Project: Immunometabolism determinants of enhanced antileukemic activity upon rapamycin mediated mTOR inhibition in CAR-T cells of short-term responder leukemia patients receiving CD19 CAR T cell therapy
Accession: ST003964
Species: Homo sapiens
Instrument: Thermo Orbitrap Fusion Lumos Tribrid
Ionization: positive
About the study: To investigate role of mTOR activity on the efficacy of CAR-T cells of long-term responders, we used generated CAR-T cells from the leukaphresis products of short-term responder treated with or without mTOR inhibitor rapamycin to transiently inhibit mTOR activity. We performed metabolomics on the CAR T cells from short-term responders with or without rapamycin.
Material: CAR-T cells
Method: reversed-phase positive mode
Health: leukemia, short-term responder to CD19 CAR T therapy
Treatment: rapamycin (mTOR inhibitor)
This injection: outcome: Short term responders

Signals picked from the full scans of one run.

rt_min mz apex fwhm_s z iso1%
11.06 299.110 1.6e6 5 1 13
11.06 294.155 1.0e6 4 - -
11.06 322.186 5.7e5 5 - -
11.06 127.112 3.3e5 6 - -
11.07 277.128 4.8e5 4 - -
11.07 467.301 3.2e5 6 2 75
11.07 259.118 2.8e5 6 - -
11.08 321.131 7.9e5 6 1 20
11.09 299.149 5.8e5 11 1 21
11.10 489.314 3.3e5 5 2 62
11.11 186.222 1.4e6 4 1 12
11.11 345.152 5.1e5 29 - -
11.11 144.175 2.8e5 4 - -
11.13 123.080 1.5e6 7 - -
11.13 392.228 5.8e5 6 - -
11.13 279.120 5.3e5 23 - -
11.16 274.165 8.9e5 22 1 14
11.16 434.275 7.2e5 4 1 23
11.17 118.086 1.0e6 133 - -
11.17 219.138 4.7e5 6 - -
11.18 139.018 3.1e5 158 - -
11.23 335.147 4.4e5 8 - -
11.25 277.143 2.9e5 7 - -
11.26 244.154 4.2e5 22 - -
11.28 163.133 1.2e6 5 - -
11.28 185.115 6.6e5 4 - -
11.30 123.080 1.7e6 7 - -
11.30 262.165 4.5e5 28 - -
11.30 229.144 4.5e5 13 - -
11.30 228.160 4.1e5 4 - -
11.31 290.196 7.0e5 17 - -
11.31 246.170 4.2e5 18 - -
11.31 272.186 2.9e5 56 - -
11.32 434.275 5.1e5 6 - -
11.39 246.134 5.9e5 6 - -
11.39 229.107 3.9e5 8 - -
11.40 198.149 1.2e6 4 - -
11.40 216.159 6.8e5 4 - -
11.41 337.182 5.5e5 4 - -
11.41 238.142 3.5e5 4 - -
